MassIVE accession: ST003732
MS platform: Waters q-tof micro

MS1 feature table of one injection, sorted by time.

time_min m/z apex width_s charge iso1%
9.17 326.382 1.5e3 1 - -
9.17 181.035 1.5e3 10 - -
9.17 920.902 1.4e3 2 - -
9.18 721.500 3.3e3 3 1 63
9.18 976.930 1.9e3 3 - -
9.19 976.919 1.7e3 2 - -
9.20 993.941 1.9e3 3 - -
9.20 239.150 1.3e3 5 - -
9.21 991.938 7.5e3 3 - -
9.21 978.929 3.0e3 3 1 62
9.21 977.922 2.6e3 2 - -
9.21 1063.902 2.2e3 3 - -
9.21 1121.020 6.4e3 3 1 71
9.21 1069.990 3.5e3 4 1 32
9.21 1125.974 1.8e3 3 1 93
9.21 1096.009 4.1e3 3 - -
9.21 1147.034 3.6e3 4 1 86
9.21 894.886 1.4e3 2 - -
9.22 1042.971 7.7e3 4 1 66
9.22 1141.951 2.1e3 3 1 75
9.22 1089.915 1.5e3 4 1 75
9.22 1048.924 2.0e3 3 - -
9.22 1099.966 2.0e3 3 - -
9.22 1070.992 1.9e3 4 - -
9.22 1073.952 1.4e3 2 - -
9.22 1173.044 1.3e3 2 - -
9.22 1095.004 5.8e3 3 - -
9.22 1047.923 2.5e3 4 1 76
9.22 1073.938 1.7e3 4 - -
9.22 1064.905 1.5e3 2 1 38
9.23 1068.986 4.0e3 4 - -
9.23 1167.965 1.6e3 4 - -
9.23 1116.929 1.5e3 2 1 34
9.23 1038.883 2.8e3 2 - -
9.23 1099.950 1.7e3 3 - -
9.23 1058.979 1.3e3 2 1 40
9.24 1021.913 4.9e3 4 1 73
9.24 664.472 1.5e3 4 - -
9.24 1100.978 1.5e3 1 1 44
9.24 858.795 1.4e3 2 - -
9.24 1037.887 3.7e3 4 1 81
9.24 889.777 3.3e3 2 - -
9.24 1039.907 1.7e3 2 - -
9.24 859.807 1.6e3 2 - -
9.25 858.811 1.6e3 2 - -
9.25 326.378 1.5e3 4 1 35
9.25 905.749 4.0e3 3 1 79
9.25 890.780 2.5e3 2 1 33
9.25 664.458 2.4e3 8 - -
9.26 996.900 4.8e3 3 - -
9.26 931.768 3.8e3 3 1 63
9.26 905.759 2.9e3 1 - -
9.26 915.795 2.9e3 4 - -
9.26 916.801 2.7e3 2 - -
9.27 1011.872 5.3e3 3 1 74
9.27 995.898 6.0e3 3 - -
9.27 997.904 1.6e3 3 1 30
9.28 1031.971 2.0e3 4 - -
9.28 1056.985 1.4e3 1 - -
9.29 964.927 7.8e3 2 1 72
9.29 969.881 3.9e3 2 - -
9.29 985.857 3.8e3 2 1 51
9.29 1005.962 1.5e3 6 1 82
9.30 970.884 2.6e3 2 - -
9.30 1057.983 1.3e3 3 - -
9.31 1030.974 1.6e3 3 - -
9.33 181.037 1.3e3 2 - -
9.35 186.222 1.7e3 14 - -
9.35 1127.982 1.4e3 2 - -
9.36 1123.025 2.3e3 1 - -
9.36 1154.012 1.6e3 4 1 57
9.36 181.033 1.3e3 3 - -
9.36 1117.942 1.9e3 2 - -
9.36 1127.996 1.5e3 4 - -
9.36 1175.068 1.3e3 4 1 96
9.37 1149.052 2.8e3 4 1 84
9.37 1098.024 5.0e3 3 1 46
9.37 1128.994 1.6e3 4 - -
9.38 1091.935 4.5e3 3 1 78
9.38 1101.974 2.8e3 4 1 57
9.38 1102.997 1.8e3 1 - -
9.38 1143.972 1.6e3 2 1 105
9.38 1123.040 4.3e3 4 1 83
9.38 1075.959 4.3e3 3 1 97
9.38 1117.956 2.4e3 2 1 85
9.38 1097.022 5.8e3 4 - -
9.38 1112.031 1.4e3 3 1 79
9.39 1086.018 1.6e3 2 1 99
9.39 430.913 1.6e3 5 - -
9.39 362.927 1.3e3 14 - -
9.39 1065.919 4.7e3 3 - -
9.40 1049.946 5.6e3 3 1 73
9.40 1066.922 4.0e3 3 1 42
9.40 326.378 1.8e3 11 - -
9.41 917.800 1.3e3 1 - -
9.41 1086.010 1.7e3 3 - -
9.42 1040.893 1.7e3 2 - -
9.42 1018.974 9.4e3 3 1 79
9.43 1023.929 3.8e3 3 1 68
9.43 907.765 2.3e3 1 1 76
9.43 886.838 6.5e3 2 1 73
9.43 933.784 4.0e3 3 1 92
9.43 917.811 4.2e3 2 1 54
9.43 960.808 1.6e3 2 - -
9.44 1060.003 1.5e3 3 1 76
9.44 239.150 1.4e3 19 - -
9.44 938.870 6.4e3 2 1 75
9.44 943.824 1.9e3 2 1 41
9.44 1085.028 1.8e3 3 1 104
9.44 1013.894 1.7e3 3 1 84
9.44 1124.053 1.3e3 2 - -
9.45 992.960 5.9e3 2 1 55
9.45 959.798 2.1e3 3 1 71
9.45 997.916 1.8e3 3 1 86
9.46 1019.973 1.3e3 1 - -
9.47 722.516 1.9e3 4 - -
9.47 1059.003 2.0e3 1 1 102
9.51 1131.014 1.5e3 3 1 52
9.51 301.141 1.9e3 27 - -
9.51 1151.068 1.8e3 5 1 86
9.51 430.913 1.4e3 5 - -
9.52 1145.979 1.7e3 5 - -
9.52 1130.010 2.0e3 4 - -
9.52 1126.057 4.3e3 3 1 46
9.52 1125.050 3.8e3 4 - -
9.52 1152.082 1.4e3 3 - -
9.53 1103.996 5.4e3 3 1 87
9.53 1119.970 5.0e3 3 1 71
9.53 186.220 1.4e3 2 - -
9.53 1141.063 1.4e3 2 1 38
9.54 1077.978 7.9e3 3 1 73
9.54 1093.950 5.9e3 3 1 85
9.54 1140.065 2.2e3 3 - -
9.54 1114.050 2.1e3 4 1 98
9.55 1093.956 6.1e3 2 1 82
9.55 181.035 1.5e3 13 - -
9.56 1047.009 8.9e3 3 1 71
9.56 1067.935 3.1e3 2 - -
9.56 1051.962 3.2e3 3 1 84
9.57 1053.983 1.4e3 2 - -
9.57 1068.938 2.2e3 3 1 61
9.58 888.849 1.6e3 1 - -
9.60 914.868 3.9e3 3 1 85
9.60 888.856 3.5e3 2 1 58
9.60 940.887 3.3e3 2 1 90
9.60 862.837 1.5e3 2 - -
9.60 909.783 1.5e3 2 1 75
9.60 362.927 1.5e3 7 - -
9.60 707.491 1.3e3 3 - -
9.60 915.870 3.3e3 3 1 37
9.60 935.804 1.7e3 3 - -
9.60 961.817 1.5e3 3 - -
9.60 863.841 1.4e3 2 1 25
9.61 1020.989 2.4e3 2 1 68
9.61 1087.036 2.6e3 3 1 84
9.61 967.902 1.8e3 2 1 26
9.61 369.353 9.3e3 3 1 34
9.61 1113.050 1.5e3 3 - -
9.62 430.915 1.5e3 7 - -
9.63 181.035 1.4e3 2 - -
9.65 1153.077 1.5e3 3 - -
9.65 288.923 1.5e3 8 - -
9.65 1154.087 1.9e3 4 1 40
9.67 1127.069 8.5e3 3 1 90
9.67 1147.968 1.3e3 3 - -
9.67 1132.025 4.2e3 3 1 63
9.68 1148.003 2.6e3 2 1 89
9.68 1121.982 4.7e3 3 1 80
9.68 430.910 1.5e3 1 - -
9.69 1106.005 6.0e3 3 1 72
9.69 1142.075 1.9e3 3 1 80
9.69 181.034 1.7e3 2 - -
9.70 1075.039 6.8e3 2 1 83
9.71 1095.968 3.4e3 3 1 62
9.71 1080.993 2.2e3 3 1 70
9.75 369.365 1.9e3 2 - -
9.75 181.036 1.7e3 6 - -
9.77 891.874 1.8e3 2 - -
9.77 1059.046 1.3e3 3 - -
9.78 369.352 1.0e4 3 1 33
9.78 885.779 1.7e3 3 - -
9.79 864.856 3.9e3 2 1 57
9.79 1033.023 1.7e3 2 1 76
9.79 430.912 1.5e3 4 - -
9.79 1033.034 2.0e3 2 - -
9.79 1037.976 1.5e3 2 1 62
9.79 869.811 1.4e3 3 - -
9.80 886.783 1.3e3 3 - -
9.80 865.842 1.3e3 1 - -
9.80 1156.096 1.8e3 3 1 44
9.81 1135.031 1.5e3 2 - -
9.82 326.377 1.4e3 3 - -
9.82 1129.088 4.0e3 3 1 91
9.82 1150.015 2.0e3 3 1 95
9.82 1134.036 1.9e3 3 - -
9.82 1135.054 1.5e3 2 1 49
9.83 1108.026 1.4e3 2 - -
9.84 1103.071 3.0e3 3 - -
9.84 1104.060 1.8e3 2 - -
9.85 362.926 1.7e3 13 - -
9.87 326.377 1.5e3 6 1 35
9.92 1066.021 1.4e3 2 1 81
9.92 1061.051 1.7e3 3 1 88
9.93 1061.068 1.8e3 2 - -
9.94 369.352 4.6e3 3 1 32
9.94 892.888 2.3e3 1 1 50
9.94 913.814 1.5e3 3 1 67
9.95 893.890 1.9e3 1 - -
